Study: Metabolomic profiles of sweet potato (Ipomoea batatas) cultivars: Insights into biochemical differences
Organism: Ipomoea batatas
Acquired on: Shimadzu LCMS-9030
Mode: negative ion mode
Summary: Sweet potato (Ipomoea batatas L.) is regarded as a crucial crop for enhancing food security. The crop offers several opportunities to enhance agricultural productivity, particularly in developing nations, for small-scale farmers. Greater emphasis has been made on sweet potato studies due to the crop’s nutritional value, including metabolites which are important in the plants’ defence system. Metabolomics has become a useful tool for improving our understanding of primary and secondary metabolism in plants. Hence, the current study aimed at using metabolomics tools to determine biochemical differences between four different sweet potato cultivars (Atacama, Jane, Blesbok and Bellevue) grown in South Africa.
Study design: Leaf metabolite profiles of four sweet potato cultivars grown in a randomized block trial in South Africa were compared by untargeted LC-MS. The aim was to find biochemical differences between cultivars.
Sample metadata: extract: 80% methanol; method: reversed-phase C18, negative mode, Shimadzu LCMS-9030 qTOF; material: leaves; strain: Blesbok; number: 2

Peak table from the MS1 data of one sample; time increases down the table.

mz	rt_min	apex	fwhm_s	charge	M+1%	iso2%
407.056	2.06	9.7e2	2	-	-	-
360.081	2.06	1.4e3	9	-	-	-
339.130	2.07	2.4e3	15	-	-	-
179.035	2.11	1.3e3	14	-	-	-
404.084	2.11	1.0e3	10	-	-	-
405.084	2.12	2.0e3	13	-	-	-
427.065	2.12	1.6e3	9	-	-	-
407.059	2.14	1.2e3	13	-	-	-
377.086	2.15	9.3e2	8	-	-	-
335.081	2.16	2.1e3	11	-	-	-
177.019	2.19	9.1e2	11	-	-	-
305.070	2.19	2.5e3	19	-	-	-
377.065	2.20	1.3e3	13	-	-	-
175.061	2.20	1.2e3	7	-	-	-
375.070	2.23	3.3e3	16	-	-	-
727.196	2.24	2.6e3	15	1	38	-
353.197	2.24	8.8e2	1	-	-	-
403.161	2.24	2.6e3	18	-	-	-
355.094	2.26	1.4e3	14	-	-	-
707.184	2.27	1.1e3	16	-	-	-
438.071	2.28	1.1e3	9	-	-	-
421.076	2.29	1.3e3	16	-	-	-
376.074	2.31	8.4e2	14	-	-	-
353.196	2.32	1.2e3	2	-	-	-
286.047	2.33	8.7e2	10	-	-	-
427.043	2.33	1.0e3	12	-	-	-
391.065	2.34	1.2e3	14	-	-	-
120.996	2.35	2.2e3	15	-	-	-
120.996	2.35	2.2e3	15	-	-	-
307.026	2.35	1.7e3	14	-	-	-
327.077	2.35	8.3e2	3	-	-	-
371.090	2.36	1.2e3	14	-	-	-
327.076	2.43	1.0e3	6	-	-	-
313.093	2.44	1.2e3	12	-	-	-
153.019	2.45	8.3e2	11	-	-	-
305.107	2.45	1.5e3	12	-	-	-
705.169	2.49	1.4e3	9	-	-	-
389.089	2.51	1.5e3	11	-	-	-
332.059	2.52	1.1e3	10	-	-	-
503.141	2.53	1.9e3	10	-	-	-
343.097	2.54	9.9e2	7	-	-	-
126.905	2.54	1.7e3	95	-	-	-
175.061	2.55	1.5e3	8	-	-	-
399.094	2.64	2.1e3	16	1	21	-
112.985	2.65	9.0e2	16	-	-	-
277.123	2.66	8.9e2	9	-	-	-
293.115	2.66	9.8e2	8	-	-	-
418.108	2.69	8.4e2	9	-	-	-
417.105	2.71	3.0e3	15	-	-	-
343.103	2.79	2.9e3	14	1	23	-
174.956	2.80	8.8e2	12	-	-	-
539.110	2.81	1.4e3	12	-	-	-
543.046	2.82	1.1e3	10	-	-	-
411.090	2.84	8.4e2	9	-	-	-
342.091	2.85	3.2e3	9	-	-	-
278.960	2.89	8.7e2	2	-	-	-
409.076	2.89	2.8e3	8	-	-	-
323.958	2.90	1.1e3	5	-	-	-
412.992	2.90	9.8e2	6	-	-	-
247.022	2.91	1.7e3	6	-	-	-
136.048	2.91	1.6e3	11	-	-	-
181.040	2.91	1.5e3	11	-	-	-
134.037	2.92	1.0e3	10	-	-	-
359.077	2.93	2.4e3	7	-	-	-
353.197	2.93	2.0e3	6	-	-	-
367.066	2.94	2.7e3	18	-	-	-
413.045	2.94	8.5e2	11	-	-	-
353.310	2.94	8.6e2	2	-	-	-
437.043	2.95	1.4e3	9	-	-	-
443.058	2.95	1.7e3	6	-	-	-
577.095	2.95	9.0e2	4	-	-	-
531.115	2.95	1.1e3	14	-	-	-
411.047	2.96	2.5e3	10	-	-	-
586.043	2.96	3.3e3	11	-	-	-
541.117	2.96	2.3e3	9	-	-	-
708.361	2.96	1.3e3	1	-	-	-
473.041	2.97	1.9e3	25	-	-	-
135.012	2.97	1.5e3	4	-	-	-
353.673	2.97	1.3e3	3	-	-	-
353.566	2.97	1.1e3	4	-	-	-
353.013	2.97	1.4e3	2	-	-	-
751.150	2.97	2.0e3	24	-	-	-
542.124	2.97	1.2e3	8	-	-	-
718.170	2.99	8.8e2	9	-	-	-
353.650	2.99	8.5e2	3	3	93	-
587.046	2.99	1.2e3	10	-	-	-
533.131	2.99	1.8e3	11	-	-	-
696.188	2.99	1.5e3	10	-	-	-
729.289	3.00	1.0e3	4	-	-	-
717.167	3.00	1.8e3	11	-	-	-
707.894	3.00	1.1e3	2	-	-	-
708.316	3.00	1.8e3	2	-	-	-
353.636	3.00	9.9e2	5	-	-	-
515.141	3.00	9.1e2	14	-	-	-
353.601	3.01	1.4e3	3	-	-	-
553.120	3.01	1.9e3	10	-	-	-
353.920	3.01	9.4e2	3	-	-	-
709.054	3.01	9.7e2	2	-	-	-
707.518	3.02	1.1e3	3	2	108	-
708.471	3.02	1.3e3	3	-	-	-
353.017	3.02	2.1e3	2	-	-	-
707.476	3.02	1.2e3	4	-	-	-
353.400	3.02	8.8e2	2	-	-	-
353.367	3.03	1.5e3	4	-	-	-
353.678	3.03	1.3e3	3	3	74	-
729.345	3.03	9.8e2	3	-	-	-
708.321	3.04	2.4e3	1	-	-	-
707.740	3.04	1.4e3	1	-	-	-
135.013	3.04	8.6e2	3	-	-	-
708.458	3.04	1.4e3	2	-	-	-
353.696	3.04	8.3e2	4	-	-	-
707.797	3.05	1.4e3	2	-	-	-
353.650	3.05	1.0e3	2	-	-	-
729.307	3.05	1.5e3	6	-	-	-
707.627	3.05	1.2e3	1	1	69	-
353.636	3.06	1.4e3	3	-	-	-
709.090	3.06	1.3e3	8	-	-	-
708.550	3.06	1.0e3	5	-	-	-
354.789	3.06	9.3e2	15	-	-	-
708.375	3.07	1.9e3	3	-	-	-
495.993	3.07	1.0e3	9	-	-	-
707.603	3.07	1.0e3	1	3	141	-
708.392	3.08	1.4e3	1	-	-	-
191.134	3.08	1.8e3	2	-	-	-
354.484	3.08	1.4e3	21	-	-	-
707.766	3.08	1.3e3	3	-	-	-
465.072	3.09	1.3e3	23	-	-	-
353.678	3.09	1.2e3	2	-	-	-
709.050	3.09	1.2e3	2	-	-	-
708.062	3.09	8.8e2	2	-	-	-
353.596	3.09	2.1e3	1	-	-	-
708.134	3.09	1.4e3	3	-	-	-
708.444	3.09	1.2e3	3	-	-	-
707.448	3.09	1.0e3	2	-	-	-
354.540	3.09	9.1e2	14	-	-	-
707.467	3.09	1.2e3	3	-	-	-
708.598	3.09	9.8e2	2	-	-	-
191.136	3.10	1.8e3	4	-	-	-
354.690	3.10	9.6e2	21	-	-	-
707.623	3.10	1.3e3	2	-	-	-
191.149	3.10	1.0e3	2	-	-	-
729.343	3.11	1.1e3	7	-	-	-
353.622	3.11	1.1e3	9	-	-	-
708.049	3.11	2.1e3	2	-	-	-
353.363	3.11	1.6e3	7	-	-	-
707.866	3.12	1.2e3	2	-	-	-
709.625	3.12	1.1e3	11	-	-	-
354.345	3.13	1.6e3	12	-	-	-
707.635	3.13	1.1e3	2	-	-	-
730.338	3.13	9.5e2	2	-	-	-
709.535	3.13	1.3e3	4	-	-	-
730.321	3.13	8.9e2	4	-	-	-
353.699	3.13	1.7e3	3	-	-	-
729.333	3.14	1.7e3	2	-	-	-
857.237	3.14	9.0e2	16	-	-	-
355.231	3.14	1.0e3	15	1	36	-
353.401	3.14	8.6e2	3	-	-	-
353.788	3.15	1.8e3	8	-	-	-
191.140	3.15	1.8e3	2	-	-	-
709.303	3.15	1.4e3	2	-	-	-
353.967	3.15	1.3e3	7	-	-	-
708.629	3.15	1.8e3	2	-	-	-
354.277	3.15	1.6e3	20	-	-	-
707.552	3.15	1.2e3	2	-	-	-
354.634	3.15	1.1e3	9	-	-	-
385.078	3.15	9.6e2	21	-	-	-
710.126	3.15	9.4e2	1	-	-	-
708.014	3.16	2.0e3	4	-	-	-
707.944	3.16	2.3e3	2	-	-	-
354.054	3.16	1.4e3	6	-	-	-
353.277	3.16	9.8e2	12	-	-	-
708.107	3.16	2.2e3	2	-	-	-
353.834	3.16	1.8e3	2	-	-	-
708.487	3.16	1.7e3	4	2	140	-
707.356	3.17	3.0e3	8	-	-	-
709.123	3.17	1.8e3	11	3	84	-
707.413	3.17	1.1e3	4	-	-	-
354.840	3.17	9.8e2	19	-	-	-
708.938	3.17	2.0e3	5	-	-	-
353.664	3.17	1.1e3	3	-	-	-
707.963	3.17	2.3e3	2	-	-	-
452.064	3.17	2.2e3	13	1	40	-
711.195	3.17	2.0e3	11	-	-	-
708.769	3.17	2.0e3	8	-	-	-
708.866	3.17	1.6e3	9	2	122	-
707.710	3.17	1.5e3	4	3	179	-
707.780	3.17	1.4e3	4	-	-	-
708.514	3.17	1.2e3	5	-	-	-
556.592	3.17	9.5e2	12	2	56	-
744.631	3.17	9.3e2	18	-	-	-
709.054	3.18	2.1e3	3	2	86	-
325.093	3.18	2.0e3	15	-	-	-
706.173	3.18	2.0e3	13	-	-	-
708.136	3.18	1.4e3	4	-	-	-
721.164	3.18	1.4e3	16	-	-	-
353.897	3.18	9.7e2	11	-	-	-
708.522	3.18	2.0e3	2	2	118	-
707.744	3.18	1.5e3	3	-	-	-
389.065	3.18	1.3e3	27	-	-	-
762.104	3.18	1.3e3	17	-	-	-
707.685	3.18	1.3e3	1	-	-	-
922.182	3.18	8.9e2	5	-	-	-
708.032	3.18	2.3e3	2	-	-	-
353.458	3.18	1.9e3	9	-	-	-
353.330	3.18	1.8e3	11	-	-	-
708.835	3.18	1.7e3	4	-	-	-
353.305	3.18	1.6e3	9	-	-	-
353.923	3.18	1.5e3	9	3	95	-
354.011	3.18	1.1e3	9	-	-	-
708.677	3.18	1.0e3	5	-	-	-
354.813	3.18	9.1e2	18	-	-	-
707.483	3.19	2.0e3	5	-	-	-
354.366	3.19	1.9e3	18	-	-	-
354.458	3.19	1.4e3	16	-	-	-
746.142	3.19	1.4e3	18	-	-	-
354.747	3.19	1.1e3	10	1	37	-
708.902	3.19	2.4e3	7	2	54	-
353.656	3.19	2.3e3	2	3	58	-
353.745	3.19	1.8e3	1	-	-	-
353.945	3.19	1.7e3	11	-	-	-
710.094	3.19	1.6e3	1	-	-	-
353.443	3.19	1.2e3	11	-	-	-
353.429	3.19	1.2e3	14	-	-	-
193.061	3.19	1.1e3	7	-	-	-
709.700	3.19	8.3e2	5	3	137	-
707.904	3.20	2.4e3	1	-	-	-
353.833	3.20	1.9e3	2	-	-	-
708.586	3.20	1.7e3	5	2	118	-
354.433	3.20	1.3e3	17	-	-	-
353.289	3.20	1.1e3	7	-	-	-
356.098	3.20	2.7e3	21	-	-	-
354.208	3.20	2.4e3	21	-	-	-
436.074	3.20	8.5e2	21	-	-	-
353.555	3.20	2.1e3	14	-	-	-
708.804	3.20	1.4e3	12	-	-	-
354.720	3.20	1.3e3	9	-	-	-
355.205	3.20	1.3e3	19	-	-	-
708.706	3.20	1.0e3	4	-	-	-
921.681	3.20	9.4e2	5	-	-	-
353.389	3.21	1.8e3	8	-	-	-
354.411	3.21	1.6e3	18	-	-	-
354.032	3.21	1.5e3	8	-	-	-
354.186	3.21	1.2e3	8	-	-	-
723.177	3.21	9.4e2	12	-	-	-
732.174	3.21	1.7e3	9	-	-	-
354.302	3.21	1.7e3	21	-	-	-
353.598	3.21	2.5e3	4	-	-	-
709.329	3.21	2.4e3	4	-	-	-
707.610	3.21	1.7e3	7	-	-	-
354.054	3.21	1.3e3	4	-	-	-
709.589	3.21	1.1e3	3	-	-	-
747.148	3.21	9.5e2	8	-	-	-
353.578	3.22	2.1e3	6	-	-	-
707.470	3.22	1.9e3	2	-	-	-
354.232	3.22	1.8e3	23	-	-	-
354.390	3.22	1.7e3	12	-	-	-
353.679	3.22	1.5e3	5	-	-	-
729.344	3.22	1.3e3	4	1	44	-
354.514	3.22	1.2e3	14	-	-	-
708.551	3.22	2.2e3	5	-	-	-
708.961	3.22	1.8e3	8	-	-	-
710.126	3.22	1.4e3	2	-	-	-
353.663	3.22	1.4e3	2	-	-	-
709.492	3.22	1.3e3	8	2	66	-
659.162	3.22	1.2e3	11	-	-	-
715.171	3.22	1.1e3	22	-	-	-
707.747	3.22	1.7e3	3	-	-	-
354.326	3.22	1.4e3	19	3	71	-
353.768	3.22	1.3e3	1	-	-	-
707.544	3.22	9.6e2	2	-	-	-
385.078	3.22	9.6e2	21	-	-	-
707.516	3.23	1.5e3	2	3	155	-
707.580	3.23	1.5e3	7	-	-	-
708.677	3.23	1.4e3	3	-	-	-
709.052	3.23	2.8e3	3	-	-	-
709.340	3.23	1.3e3	2	-	-	-
707.675	3.23	1.2e3	2	3	127	-
708.491	3.24	1.9e3	2	-	-	-
353.363	3.24	1.5e3	3	-	-	-
707.979	3.24	1.3e3	2	-	-	-
658.157	3.24	2.2e3	9	-	-	-
353.416	3.24	2.1e3	4	-	-	-
352.078	3.24	1.3e3	2	-	-	-
351.073	3.24	2.6e3	19	-	-	-
443.084	3.25	2.8e3	21	-	-	-
708.110	3.25	2.7e3	2	-	-	-
353.485	3.25	2.3e3	15	-	-	-
707.490	3.25	1.3e3	2	-	-	-
707.093	3.25	1.1e3	1	-	-	-
481.001	3.25	8.8e2	12	-	-	-
379.544	3.25	8.3e2	5	-	-	-
353.657	3.25	2.2e3	2	-	-	-
708.510	3.25	1.9e3	2	-	-	-
707.457	3.25	1.3e3	1	-	-	-
354.169	3.25	1.0e3	11	-	-	-
708.134	3.26	1.0e3	2	3	114	-
191.140	3.26	1.7e3	4	-	-	-
354.607	3.26	8.9e2	2	-	-	-
707.821	3.26	2.2e3	2	-	-	-
707.712	3.26	1.1e3	3	-	-	-
355.180	3.26	8.8e2	12	-	-	-
708.952	3.27	1.7e3	2	-	-	-
708.578	3.27	1.2e3	2	-	-	-
707.347	3.28	3.3e3	3	-	-	-
353.009	3.28	2.1e3	2	-	-	-
750.159	3.28	1.3e3	17	-	-	-
353.222	3.28	2.3e3	4	-	-	-
707.929	3.28	1.4e3	2	-	-	-
707.647	3.28	8.8e2	3	-	-	-
353.595	3.29	1.3e3	1	-	-	-
708.611	3.29	9.3e2	1	-	-	-
707.971	3.29	8.6e2	2	-	-	-
353.677	3.29	1.0e3	1	-	-	-
453.013	3.30	1.5e3	17	-	-	-
707.492	3.30	9.4e2	1	-	-	-
708.405	3.30	1.2e3	2	-	-	-
353.742	3.31	1.3e3	2	-	-	-
707.821	3.31	9.4e2	2	-	-	-
686.221	3.31	8.7e2	6	-	-	-
353.671	3.31	1.1e3	1	-	-	-
452.006	3.32	1.7e3	21	-	-	-
353.499	3.32	1.2e3	2	-	-	-
495.994	3.32	8.3e2	11	-	-	-
353.007	3.32	1.0e3	1	-	-	-
353.396	3.32	1.0e3	2	-	-	-
353.434	3.32	9.9e2	2	-	-	-
532.119	3.32	8.5e2	5	-	-	-
416.084	3.33	1.4e3	14	-	-	-
407.008	3.33	8.9e2	17	-	-	-
443.058	3.33	2.4e3	8	-	-	-
612.167	3.33	2.9e3	5	-	-	-
353.361	3.33	9.8e2	3	-	-	-
411.047	3.34	3.0e3	10	1	23	41
332.126	3.34	1.2e3	5	-	-	-
367.104	3.34	2.3e3	6	-	-	-
531.115	3.34	2.6e3	6	-	-	-
391.045	3.34	1.2e3	7	-	-	-
353.624	3.34	9.4e2	2	-	-	-
191.020	3.35	2.5e3	2	-	-	-
492.152	3.37	2.0e3	5	-	-	-
587.145	3.38	8.6e2	5	-	-	-
411.128	3.38	1.6e3	5	-	-	-
819.271	3.39	8.8e2	3	-	-	-
281.070	3.39	9.5e2	5	-	-	-
449.079	3.39	8.6e2	3	-	-	-
511.147	3.39	1.6e3	6	-	-	-
537.199	3.39	8.3e2	2	-	-	-
509.131	3.40	1.5e3	5	-	-	-
511.182	3.40	1.4e3	4	-	-	-
605.172	3.40	8.9e2	3	-	-	-
813.248	3.41	1.9e3	4	1	37	-
346.115	3.41	1.5e3	4	-	-	-
717.167	3.41	1.2e3	4	-	-	-
357.119	3.41	1.6e3	6	-	-	-
695.184	3.42	2.2e3	5	1	43	-
604.168	3.42	2.1e3	5	-	-	-
705.104	3.42	9.8e2	8	-	-	-
478.157	3.42	2.1e3	5	1	34	-
515.139	3.42	1.8e3	3	-	-	-
545.150	3.42	1.4e3	4	-	-	-
329.091	3.42	1.1e3	5	-	-	-
206.082	3.43	3.0e3	4	-	-	-
409.076	3.43	1.6e3	4	-	-	-
300.109	3.43	1.0e3	5	-	-	-
337.093	3.43	1.2e3	4	-	-	-
461.157	3.43	1.2e3	6	-	-	-
769.207	3.43	1.0e3	3	-	-	-
433.044	3.43	1.0e3	3	-	-	-
383.099	3.44	1.7e3	6	-	-	-
387.117	3.44	9.0e2	8	-	-	-
737.194	3.44	1.9e3	4	-	-	-
711.157	3.45	1.4e3	3	1	51	-
683.165	3.45	1.1e3	2	-	-	-
413.167	3.45	1.0e3	5	-	-	-
409.172	3.45	9.1e2	4	-	-	-
289.072	3.45	1.2e3	3	-	-	-
752.243	3.45	1.3e3	3	-	-	-
487.127	3.45	1.1e3	2	-	-	-
391.065	3.45	1.0e3	3	-	-	-
353.209	3.46	1.5e3	2	-	-	-
357.061	3.46	1.2e3	3	-	-	-
545.133	3.46	1.2e3	2	-	-	-
473.131	3.46	1.0e3	4	-	-	-
207.051	3.46	1.2e3	3	-	-	-
423.091	3.46	1.0e3	8	-	-	-
501.133	3.46	9.5e2	4	-	-	-
297.062	3.46	8.6e2	4	-	-	-
246.077	3.46	8.3e2	3	-	-	-
293.086	3.46	2.8e3	4	1	18	-
467.124	3.46	1.7e3	4	-	-	-
499.110	3.46	1.4e3	3	-	-	-
399.040	3.46	1.1e3	5	-	-	-
650.154	3.46	1.0e3	3	-	-	-
549.125	3.46	9.9e2	4	-	-	-
662.131	3.46	9.7e2	3	-	-	-
305.174	3.47	1.3e3	1	-	-	-
371.096	3.47	1.2e3	3	-	-	-
465.017	3.48	3.1e3	5	-	-	-
274.072	3.48	2.4e3	4	-	-	-
555.112	3.48	1.9e3	3	1	28	-
